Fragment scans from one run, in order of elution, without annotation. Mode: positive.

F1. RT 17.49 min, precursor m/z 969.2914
529.244 256
558.182 234
756.725 321
778.724 215
780.752 520
790.729 370
791.802 227
804.708 607
805.765 474
806.666 466
813.957 301
818.172 211
822.611 207
828.751 999
829.729 983
845.630 277
848.675 190
865.838 181
875.910 179
878.751 310
883.619 519
884.557 881
886.806 256
887.720 255
909.795 405
910.699 297
951.582 196
952.592 225

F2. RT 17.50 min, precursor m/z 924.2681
146.982 279
147.066 61
149.045 117
154.993 40
184.072 58
207.032 65
208.928 40
221.083 65
223.063 108
225.043 88
266.999 248
273.940 35
281.051 355
285.009 189
299.061 160
341.018 497
347.334 35
355.070 999
359.028 220
371.101 52
406.934 39
429.088 110
564.729 43
599.503 131
620.477 47
621.487 398
745.474 198
804.547 100

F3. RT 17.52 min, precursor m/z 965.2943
599.189 95
682.347 98
709.666 95
778.667 270
779.581 105
802.526 356
803.590 348
804.707 572
805.653 220
806.653 291
807.599 99
817.343 123
828.630 374
829.667 220
831.396 104
879.605 230
880.656 999
882.738 116
883.631 122
904.542 241
905.383 226
906.777 91
907.677 282
912.579 105
915.576 115
935.896 114
947.145 220
947.885 165

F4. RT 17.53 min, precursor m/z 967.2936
478.543 86
548.351 78
611.062 81
626.225 111
664.553 122
732.414 79
744.379 79
746.026 109
778.690 999
779.574 579
786.795 117
790.643 126
802.728 163
803.519 105
804.645 914
805.712 725
819.766 91
846.624 133
850.677 93
872.700 108
881.653 412
882.635 231
897.599 107
908.731 155
936.043 104
937.783 127
948.646 120
949.736 116

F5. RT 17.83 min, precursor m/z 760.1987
149.045 36
184.073 599
185.077 165
186.078 140
187.081 23
207.032 89
223.064 429
225.043 134
266.999 193
281.051 543
285.010 198
297.082 46
299.062 222
341.018 185
355.070 999
359.029 90
371.101 49
429.088 113
619.469 63

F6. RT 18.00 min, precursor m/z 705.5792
184.003 999
185.010 193
186.050 22
686.542 139
687.522 33

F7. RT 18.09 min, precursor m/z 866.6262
806.814 66
807.561 170
808.562 999
828.588 253
829.497 74
848.736 110
866.615 38

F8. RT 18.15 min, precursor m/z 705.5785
184.068 999
185.014 189
186.008 22
686.569 136
687.560 34

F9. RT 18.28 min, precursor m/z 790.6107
184.035 999
506.292 32
524.277 116
649.496 25
732.552 157

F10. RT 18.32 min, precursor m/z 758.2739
184.038 999
281.135 33
297.047 23
341.019 37
355.042 157
371.065 108
429.110 946
445.135 193
519.066 29
574.486 27
633.531 61
634.651 34
651.137 72
666.340 66
667.167 475
697.562 39
698.522 262
699.607 44

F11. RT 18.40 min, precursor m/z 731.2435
125.000 24
184.073 999
185.077 144
237.079 140
238.080 52

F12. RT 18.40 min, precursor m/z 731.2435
184.050 999
185.036 145
237.068 77
681.148 477
682.159 261
712.584 161

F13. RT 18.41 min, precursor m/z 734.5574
184.092 999
184.997 169
684.118 53
685.163 216

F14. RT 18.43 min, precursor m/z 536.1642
147.066 198
149.045 330
167.055 23
221.084 130
223.064 88
225.043 23
239.095 24
281.051 999
299.062 412
326.966 139
341.018 161
344.977 101
355.070 23
359.029 64
415.037 440
503.108 25

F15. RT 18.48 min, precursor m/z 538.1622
147.065 389
148.064 53
149.045 576
149.062 103
150.044 68
151.041 156
221.084 175
223.066 110
225.057 62
281.051 998
282.051 470
283.048 999
299.061 397
300.062 186
301.059 440
326.964 75
327.965 66
328.963 206
341.017 87
342.017 92
343.015 201
344.976 61
345.977 56
346.974 141
361.025 91
415.036 112
416.037 163
417.035 747

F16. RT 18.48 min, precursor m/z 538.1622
281.073 96
282.066 59
283.061 118
298.952 25
301.009 21
504.065 92
505.104 410
520.156 253
521.127 999

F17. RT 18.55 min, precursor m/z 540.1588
147.065 232
149.045 427
149.062 171
150.044 115
151.041 288
223.080 142
225.060 81
281.051 261
282.052 283
283.048 999
284.048 349
285.045 425
299.061 128
300.062 106
301.059 417
302.059 143
303.056 185
328.962 95
329.964 63
330.962 104
343.014 125
345.014 161
346.972 98
348.973 69
363.026 62
417.034 197
418.034 192
419.033 611

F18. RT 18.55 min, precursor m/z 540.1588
281.138 25
282.080 21
283.100 95
284.051 28
285.106 42
506.149 54
507.154 376
522.285 119
523.148 999

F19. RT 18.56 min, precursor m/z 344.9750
239.006 172
304.198 999
317.256 377
327.176 451
328.039 134

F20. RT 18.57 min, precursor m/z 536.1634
147.066 211
149.045 341
167.055 21
221.084 123
223.064 85
225.043 22
239.095 24
281.051 999
299.062 421
326.966 142
341.017 162
344.976 100
355.070 22
359.028 60
415.037 435
503.107 28

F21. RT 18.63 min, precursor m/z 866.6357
281.059 62
341.141 44
355.100 398
356.016 215
357.092 293
371.107 61
372.091 39
373.012 68
429.070 85
430.070 62
431.032 105
445.168 66
446.143 35
447.130 84
503.148 67
504.167 67
505.178 104
521.213 56
526.358 57
577.041 47
578.125 67
579.144 102
806.655 46
808.593 935
814.644 34
816.344 171
817.206 999
831.072 319

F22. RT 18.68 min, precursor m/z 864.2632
105.965 31
138.998 36
147.065 65
149.045 129
184.069 46
207.033 85
221.085 45
223.064 128
225.045 53
226.842 29
237.079 667
260.253 30
266.999 238
281.051 401
285.010 258
299.062 158
324.986 41
341.017 478
344.977 38
355.070 999
359.029 223
415.036 64
429.085 85
515.517 29
525.827 31
680.801 30
738.289 32
766.010 28

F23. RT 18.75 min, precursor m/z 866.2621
266.990 34
281.111 86
282.087 41
283.088 46
340.830 59
355.082 423
356.056 318
357.064 298
371.182 85
372.243 71
373.152 61
429.174 115
430.274 51
431.193 115
445.178 87
446.133 52
447.131 89
503.087 74
504.192 50
505.178 165
521.284 57
577.213 49
579.141 89
800.621 33
815.870 102
817.198 999
830.626 69
831.296 272

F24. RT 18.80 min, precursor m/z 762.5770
125.000 38
184.073 999
185.077 392
186.078 379
187.081 72

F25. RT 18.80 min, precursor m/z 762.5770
184.039 999
185.040 456
186.072 407
187.040 65

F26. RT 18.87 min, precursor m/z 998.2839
147.065 84
149.045 145
207.033 88
221.084 89
223.063 120
225.043 106
266.999 318
281.051 450
285.009 316
299.062 185
324.986 45
326.964 40
341.017 630
344.978 25
355.070 999
359.028 257
371.101 47
415.037 85
429.089 104

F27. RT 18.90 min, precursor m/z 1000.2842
266.973 61
281.054 198
282.003 73
282.988 57
299.156 37
341.027 125
342.091 65
343.039 58
355.044 265
356.060 143
357.077 117
371.042 160
372.070 91
373.135 76
429.035 471
430.083 224
431.070 322
445.184 131
446.221 86
447.191 104
503.056 288
504.101 265
505.082 294
727.138 42
949.214 42
963.441 120
964.565 375
965.250 999

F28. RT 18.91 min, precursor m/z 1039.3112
264.162 231
267.102 67
276.912 95
431.011 128
464.470 183
502.237 111
575.768 258
577.254 75
585.391 135
594.370 176
626.816 142
630.319 192
651.215 135
743.124 108
758.790 316
759.522 102
780.701 448
781.681 95
806.675 171
816.184 354
862.628 999
957.380 173
974.286 191
981.779 151
985.989 160
999.663 90
1007.405 84
1037.725 273

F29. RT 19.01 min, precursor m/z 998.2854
147.065 107
149.045 168
184.072 27
207.032 67
214.088 37
221.085 91
223.064 143
225.043 116
266.999 325
268.979 31
281.051 504
285.010 280
299.061 174
324.984 43
326.964 30
341.017 651
355.070 999
359.028 263
371.101 37
415.037 49
429.088 138
644.227 23
657.009 22
693.534 23
698.733 20

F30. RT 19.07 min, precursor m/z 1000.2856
266.926 82
281.031 220
282.124 73
283.012 68
299.117 62
325.039 78
340.984 160
341.993 102
343.025 65
355.049 258
356.112 140
356.970 144
371.145 144
372.106 89
373.120 131
429.045 396
430.067 380
431.017 222
445.014 213
446.151 94
447.111 93
502.445 92
503.238 353
504.138 208
505.080 357
742.798 62
964.628 545
965.280 999

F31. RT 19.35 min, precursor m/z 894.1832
757.102 30
770.398 30
771.110 331
787.036 529
787.824 22
808.670 85
845.076 133
859.088 167
861.201 45
875.329 27
876.950 999
877.660 46

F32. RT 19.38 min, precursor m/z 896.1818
771.170 21
772.232 53
773.114 255
787.387 53
788.437 114
789.179 433
836.575 37
847.116 100
861.145 76
863.173 41
877.694 55
879.057 999
880.124 25

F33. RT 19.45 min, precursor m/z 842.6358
184.021 257
550.442 50
659.657 28
781.605 23
782.692 310
783.620 999
784.681 446

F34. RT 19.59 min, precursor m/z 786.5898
184.061 999
185.029 258
186.030 86
367.164 52
662.580 53
743.470 232
786.586 200

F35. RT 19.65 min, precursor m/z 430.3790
136.137 10
149.114 5
163.174 15
164.123 102
165.112 201
166.110 21
175.101 8
177.136 8
191.116 9
205.126 118
206.085 6
219.151 12
342.067 9
387.376 32
401.362 18
402.393 9
411.408 23
412.393 12
430.375 999

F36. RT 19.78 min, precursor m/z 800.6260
184.025 999
185.018 256
186.060 111
220.996 165
222.148 55
442.468 57
462.299 99
464.385 99
465.396 40
490.386 51
492.410 58
502.312 79
504.148 54
549.812 70
601.552 41
617.522 53
637.055 97
638.074 385
659.373 53
676.592 149
711.269 75
712.109 496
741.408 348
742.482 538
757.523 117
770.863 143
771.586 66
782.669 105

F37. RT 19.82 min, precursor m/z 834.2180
124.999 35
146.982 179
184.073 999
628.537 63
649.518 32
650.519 231
651.522 35
774.513 45

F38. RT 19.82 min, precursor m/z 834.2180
184.053 176
505.172 25
650.547 139
651.582 52
711.242 26
727.282 41
743.154 36
773.667 121
774.580 999
775.670 260
785.247 48
799.017 22
801.128 32
815.940 29
817.162 301

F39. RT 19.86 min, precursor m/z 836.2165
184.047 999
185.094 47
433.085 34
449.227 22
462.432 28
505.162 76
506.119 56
507.213 94
522.324 42
523.423 21
548.508 44
625.204 42
651.579 27
652.633 60
653.536 31
699.151 56
713.218 110
727.146 46
729.092 138
745.119 169
775.652 69
776.545 489
777.648 118
787.176 86
801.163 69
803.186 87
817.811 62
819.109 751

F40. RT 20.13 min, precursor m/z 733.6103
184.087 999
185.027 173
186.015 27
714.606 138
715.592 50

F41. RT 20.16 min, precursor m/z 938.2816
147.065 71
149.045 126
163.061 20
207.032 71
221.084 87
223.063 114
225.042 117
237.079 658
266.998 274
281.051 426
285.009 254
299.061 191
311.096 41
324.987 22
326.966 22
341.017 664
355.070 999
359.028 271
371.100 44
400.987 24
415.036 46
429.088 99

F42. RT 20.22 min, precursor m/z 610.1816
147.066 78
149.045 126
221.084 364
239.095 65
266.999 168
281.051 249
285.010 174
299.062 101
326.966 39
344.977 28
355.070 999
356.070 80
400.985 168
415.037 108
418.995 32
489.055 26

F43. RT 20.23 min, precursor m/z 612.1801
147.066 107
149.045 175
221.084 383
222.085 107
223.081 167
239.095 70
266.999 152
267.999 62
268.996 117
281.051 225
282.051 101
283.048 170
285.009 146
286.010 63
287.006 129
299.062 89
300.062 37
301.059 72
355.070 634
356.070 400
357.067 999
400.984 68
401.985 68
402.982 214
415.037 41
416.037 40
417.035 137
420.993 46

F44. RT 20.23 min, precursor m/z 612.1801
221.099 48
223.085 26
281.088 41
282.103 23
283.074 38
355.124 616
356.126 454
357.051 999
357.765 26
371.103 35
372.129 24
373.099 53
579.157 96
595.141 48

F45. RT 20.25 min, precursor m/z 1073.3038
251.241 84
280.909 41
340.937 182
355.026 627
356.025 49
357.193 128
371.171 137
427.763 103
429.110 107
430.126 114
431.125 153
437.312 144
446.057 89
503.163 217
505.061 60
518.596 48
578.198 93
882.115 79
1021.980 51
1023.135 60
1038.311 147
1039.133 999
1039.846 108

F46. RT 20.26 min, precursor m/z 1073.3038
251.192 44
265.064 47
266.946 30
280.953 102
282.144 85
297.258 27
299.193 59
355.141 217
356.291 76
372.128 104
414.965 138
429.145 85
430.234 277
446.394 52
503.109 94
504.354 66
520.128 57
577.008 33
577.743 80
799.637 50
1035.799 29
1037.671 288
1038.411 999

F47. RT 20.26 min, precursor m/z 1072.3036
265.077 21
269.115 56
281.279 95
298.857 82
324.920 90
327.099 26
340.861 86
355.085 634
355.778 51
371.167 197
415.279 21
429.164 383
444.896 39
445.970 93
503.133 209
504.365 102
518.910 52
577.330 41
1021.272 72
1036.352 438
1037.310 999

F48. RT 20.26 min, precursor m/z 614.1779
147.066 107
149.045 208
151.041 108
221.084 284
222.085 153
223.081 330
266.999 97
267.999 88
268.996 245
281.051 131
282.051 84
283.048 271
284.048 86
285.010 117
285.046 82
286.010 85
287.006 247
301.059 110
355.070 208
356.071 251
357.067 999
358.068 484
359.065 587
402.982 142
403.982 131
404.979 187
417.035 84
419.031 100

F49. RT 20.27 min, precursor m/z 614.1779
221.059 28
222.051 23
223.022 39
268.984 20
283.014 59
285.057 24
355.079 188
356.097 277
357.062 999
358.040 471
359.030 661
373.037 56
375.004 38
581.078 122
597.135 66

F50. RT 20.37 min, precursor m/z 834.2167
146.982 264
184.073 36
341.305 30
628.537 122
649.515 132
650.519 999
773.504 23
774.512 360

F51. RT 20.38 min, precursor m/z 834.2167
184.059 54
649.530 22
650.543 153
651.536 29
773.726 119
774.550 999
775.484 169

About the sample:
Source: Homo sapiens
Extract: modified Folch chloroform/methanol
Method: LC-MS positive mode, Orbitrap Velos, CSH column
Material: plasma
Title: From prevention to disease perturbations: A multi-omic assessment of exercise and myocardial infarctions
